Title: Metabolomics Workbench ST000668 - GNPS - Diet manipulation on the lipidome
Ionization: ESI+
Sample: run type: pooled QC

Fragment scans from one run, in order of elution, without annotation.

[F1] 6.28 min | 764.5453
764.536 100
623.503 79
579.535 23
758.569 18
184.074 15

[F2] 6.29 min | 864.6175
832.586 100
806.568 27
184.074 23
864.623 6

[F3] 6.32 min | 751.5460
184.073 100
717.585 71
579.531 29
699.581 4
125.000 3

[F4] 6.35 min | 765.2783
720.555 100
624.503 44
580.534 24
184.072 23
579.530 6
623.498 5
185.076 3

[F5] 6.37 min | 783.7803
184.073 100
185.076 32
781.062 12
125.000 5
184.960 4
766.568 3

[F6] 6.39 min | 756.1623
184.073 100
185.080 6
125.000 3

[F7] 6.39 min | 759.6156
184.073 100
185.075 34
757.140 21
125.000 9
184.959 8
184.863 4
497.341 4
86.098 4
184.850 3

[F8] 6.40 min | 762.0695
184.073 100
759.569 40
185.076 27
186.078 10
125.000 4

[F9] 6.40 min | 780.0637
761.577 100
184.073 45
759.571 40
762.579 26
758.565 24
721.474 19
760.574 15
597.484 14
185.076 7
186.077 4
575.501 3

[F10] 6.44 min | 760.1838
184.073 100
185.076 28
186.078 9
758.566 4
758.136 4
125.000 4

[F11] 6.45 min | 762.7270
760.574 100
184.073 86
185.076 29
759.568 21
186.077 19
187.080 3

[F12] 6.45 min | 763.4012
760.574 100
184.073 82
186.078 41
185.076 38
759.567 22
187.081 11
761.580 8

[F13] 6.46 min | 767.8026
759.572 100
758.569 89
184.073 33
762.580 26
626.521 23
760.575 18
763.583 9
185.076 3

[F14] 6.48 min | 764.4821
746.565 100
579.531 28
575.499 24
623.500 22
184.072 22
716.520 16

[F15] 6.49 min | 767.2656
758.567 100
759.570 20
184.073 19
626.519 19
746.567 10
764.532 9
579.532 6
623.500 5

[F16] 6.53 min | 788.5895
184.074 100
784.584 96
788.596 92
185.076 9
186.078 7
125.000 3

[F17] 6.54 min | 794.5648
788.597 100
784.585 33
184.073 28
758.567 7
780.550 5
185.076 5
785.586 5
186.079 4
787.591 4
786.594 4

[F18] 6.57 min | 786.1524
184.073 100
185.076 23
601.517 7
742.537 6
186.077 6

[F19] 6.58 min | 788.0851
184.073 100
785.585 54
185.076 34
186.077 19

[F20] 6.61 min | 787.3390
184.073 100
772.583 73
185.076 29
186.077 19
785.069 5

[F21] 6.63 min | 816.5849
816.589 100
790.574 74
758.568 36
184.073 34
787.592 4
649.518 3

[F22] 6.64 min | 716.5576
716.549 100
575.500 63
184.072 30

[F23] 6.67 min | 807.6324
782.566 100
184.073 96
748.492 22
624.500 18
784.579 7
185.075 4
602.520 3
623.501 3

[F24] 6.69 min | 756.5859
749.529 100
748.526 56
385.275 28
184.073 28
386.277 21
364.262 12
608.509 7
365.263 6
607.504 5

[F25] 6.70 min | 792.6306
184.074 100
766.574 48
784.584 13
625.518 5
651.535 4

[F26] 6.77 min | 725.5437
361.273 100
362.277 64
364.260 57
584.510 34
365.263 27
583.507 20
484.282 7
485.283 6
266.284 5
279.267 5
203.179 5
707.516 4
269.225 3

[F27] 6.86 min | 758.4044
184.073 100
185.075 3

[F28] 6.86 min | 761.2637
184.073 100
185.075 22
758.569 11
759.148 9
124.999 5
184.961 4

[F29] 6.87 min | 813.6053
794.604 100
813.609 61
184.073 51
185.076 4

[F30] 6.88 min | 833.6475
813.608 100
794.603 55
184.073 28
833.645 7
185.077 4

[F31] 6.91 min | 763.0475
184.074 100
733.619 39
185.076 23
186.077 10
718.541 3

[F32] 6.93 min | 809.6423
809.639 100
798.601 51
184.074 41

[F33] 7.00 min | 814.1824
184.073 100
786.595 80
185.075 16
186.076 12
124.999 4

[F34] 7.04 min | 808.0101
748.583 100
184.073 66
745.608 44
787.602 34
786.597 29
604.535 19
749.509 10
788.606 10
625.514 7
603.534 4
185.076 4

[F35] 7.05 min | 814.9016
811.602 100
184.074 55
185.076 13
186.077 4

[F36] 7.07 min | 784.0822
627.534 100
768.569 83
184.073 70
341.304 12

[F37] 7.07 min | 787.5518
184.073 100
185.076 31
785.084 20
125.000 7
184.960 6
784.583 4
525.373 3

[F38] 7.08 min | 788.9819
184.073 100
185.076 34
186.078 13
786.079 6

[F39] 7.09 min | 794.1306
790.611 100
184.073 66
653.549 34
788.606 12
760.581 7
789.608 4

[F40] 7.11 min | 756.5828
603.534 100
744.559 55
756.586 34
184.073 15
